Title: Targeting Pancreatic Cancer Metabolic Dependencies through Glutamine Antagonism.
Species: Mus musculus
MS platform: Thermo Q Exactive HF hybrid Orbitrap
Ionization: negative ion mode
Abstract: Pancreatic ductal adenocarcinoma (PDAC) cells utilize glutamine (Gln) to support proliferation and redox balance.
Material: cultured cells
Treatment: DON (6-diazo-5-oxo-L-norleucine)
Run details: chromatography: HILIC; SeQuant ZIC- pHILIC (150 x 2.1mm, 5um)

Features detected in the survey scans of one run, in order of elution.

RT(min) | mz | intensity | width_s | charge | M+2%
2.36 | 121.9613 | 1.2e5 | 16 | - | -
2.36 | 392.7598 | 1.1e5 | 19 | 2 | -
2.36 | 166.0395 | 1.1e5 | 16 | - | -
2.36 | 911.5628 | 1.1e5 | 19 | 1 | -
2.36 | 363.3259 | 1.1e5 | 16 | 1 | -
2.36 | 508.4717 | 1.0e5 | 27 | 1 | -
2.36 | 78.0569 | 9.1e4 | 32 | - | -
2.36 | 697.2897 | 7.6e4 | 14 | - | -
2.36 | 370.2774 | 6.8e4 | 29 | - | -
2.36 | 393.3729 | 6.3e4 | 27 | - | -
2.36 | 485.0672 | 6.0e4 | 12 | - | -
2.36 | 873.5814 | 5.6e4 | 27 | - | -
2.36 | 329.0459 | 5.5e4 | 20 | - | -
2.36 | 380.2541 | 5.4e4 | 19 | - | -
2.36 | 78.0912 | 4.7e4 | 34 | - | -
2.36 | 121.9392 | 4.4e4 | 10 | - | -
2.36 | 713.2659 | 4.2e4 | 8 | - | -
2.36 | 871.5319 | 4.0e4 | 21 | - | -
2.36 | 374.2845 | 4.0e4 | 16 | - | -
2.36 | 351.2198 | 3.7e4 | 21 | - | -
2.36 | 729.2431 | 3.5e4 | 8 | - | -
2.36 | 157.0498 | 3.0e4 | 14 | - | -
2.36 | 738.4897 | 2.9e4 | 8 | - | -
2.36 | 581.3692 | 2.7e4 | 18 | - | -
2.36 | 901.5753 | 2.7e4 | 14 | - | -
2.39 | 333.2789 | 2.2e5 | 29 | - | -
2.39 | 297.0466 | 1.5e5 | 16 | - | -
2.39 | 122.0054 | 1.3e5 | 18 | - | -
2.39 | 224.0272 | 1.1e5 | 18 | - | -
2.39 | 538.5197 | 1.0e5 | 37 | - | -
2.39 | 78.0803 | 9.8e4 | 10 | - | -
2.39 | 673.4782 | 8.4e4 | 32 | - | -
2.39 | 265.2533 | 8.0e4 | 34 | - | -
2.39 | 844.5673 | 7.5e4 | 40 | - | -
2.39 | 699.4946 | 7.4e4 | 31 | - | -
2.39 | 225.0243 | 7.2e4 | 12 | - | -
2.39 | 871.5665 | 7.2e4 | 26 | - | -
2.39 | 522.4876 | 7.0e4 | 29 | - | -
2.39 | 765.5078 | 6.6e4 | 33 | - | -
2.39 | 309.1813 | 5.4e4 | 25 | - | -
2.39 | 914.5812 | 5.1e4 | 28 | 1 | -
2.39 | 381.3158 | 3.0e4 | 10 | - | -
2.39 | 94.9628 | 2.9e4 | 19 | - | -
2.43 | 790.5215 | 1.4e5 | 27 | 1 | -
2.43 | 309.2218 | 8.5e4 | 25 | - | -
2.43 | 369.3355 | 7.5e4 | 18 | - | -
2.43 | 319.2632 | 7.3e4 | 25 | - | -
2.43 | 833.6070 | 6.0e4 | 41 | - | -
2.43 | 403.3418 | 5.6e4 | 39 | - | -
2.43 | 353.3416 | 5.5e4 | 20 | - | -
2.43 | 323.2947 | 5.3e4 | 25 | - | -
2.43 | 764.5606 | 5.2e4 | 44 | - | -
2.43 | 743.5404 | 5.0e4 | 57 | - | -
2.43 | 812.5422 | 4.5e4 | 22 | - | -
2.43 | 810.5268 | 4.3e4 | 27 | - | -
2.43 | 843.5362 | 4.3e4 | 21 | - | -
2.43 | 842.5519 | 4.1e4 | 27 | - | -
2.43 | 488.1080 | 3.7e4 | 17 | - | -
2.43 | 171.0656 | 3.5e4 | 19 | - | -
2.46 | 121.9630 | 1.8e5 | 15 | - | -
2.46 | 78.0704 | 1.7e5 | 23 | - | -
2.46 | 293.1786 | 1.3e5 | 12 | - | -
2.46 | 296.2661 | 6.4e4 | 10 | - | -
2.46 | 830.5882 | 6.1e4 | 31 | - | -
2.46 | 419.2555 | 5.8e4 | 50 | - | -
2.46 | 849.6029 | 5.5e4 | 31 | - | -
2.46 | 337.2049 | 4.4e4 | 25 | - | -
2.46 | 762.5165 | 4.3e4 | 28 | - | -
2.46 | 385.2946 | 4.2e4 | 16 | - | -
2.49 | 121.9856 | 2.1e5 | 8 | - | -
2.49 | 78.0815 | 2.0e5 | 8 | - | -
2.49 | 287.2371 | 1.7e5 | 20 | 1 | -
2.49 | 778.5574 | 1.5e5 | 62 | 1 | -
2.49 | 329.2688 | 1.1e5 | 27 | - | -
2.49 | 671.4635 | 8.4e4 | 27 | - | -
2.49 | 121.9396 | 7.1e4 | 25 | - | -
2.49 | 403.3051 | 6.4e4 | 30 | - | -
2.49 | 373.2948 | 5.8e4 | 33 | - | -
2.49 | 305.3443 | 5.2e4 | 19 | - | -
2.49 | 488.1138 | 5.1e4 | 26 | - | -
2.49 | 359.2793 | 5.0e4 | 41 | - | -
2.49 | 698.5556 | 4.4e4 | 20 | - | -
2.49 | 816.5363 | 3.9e4 | 24 | - | -
2.49 | 562.5191 | 3.7e4 | 16 | - | -
2.49 | 738.5069 | 3.4e4 | 23 | - | -
2.49 | 238.1272 | 2.7e4 | 33 | - | -
2.52 | 122.0063 | 2.2e5 | 13 | - | -
2.52 | 78.0583 | 2.0e5 | 17 | - | -
2.52 | 819.5558 | 1.7e5 | 51 | - | -
2.52 | 282.1643 | 1.6e5 | 22 | - | -
2.52 | 890.5818 | 1.5e5 | 44 | 1 | -
2.52 | 78.0809 | 1.4e5 | 8 | - | -
2.52 | 293.2478 | 1.3e5 | 21 | - | -
2.52 | 763.5575 | 1.1e5 | 45 | - | -
2.52 | 764.5037 | 9.8e4 | 40 | - | -
2.52 | 332.2667 | 9.5e4 | 22 | - | -
2.52 | 279.1629 | 8.5e4 | 11 | - | -
2.52 | 265.0681 | 8.4e4 | 19 | - | -
2.52 | 303.1353 | 8.4e4 | 19 | - | -
2.52 | 314.2773 | 7.0e4 | 30 | - | -
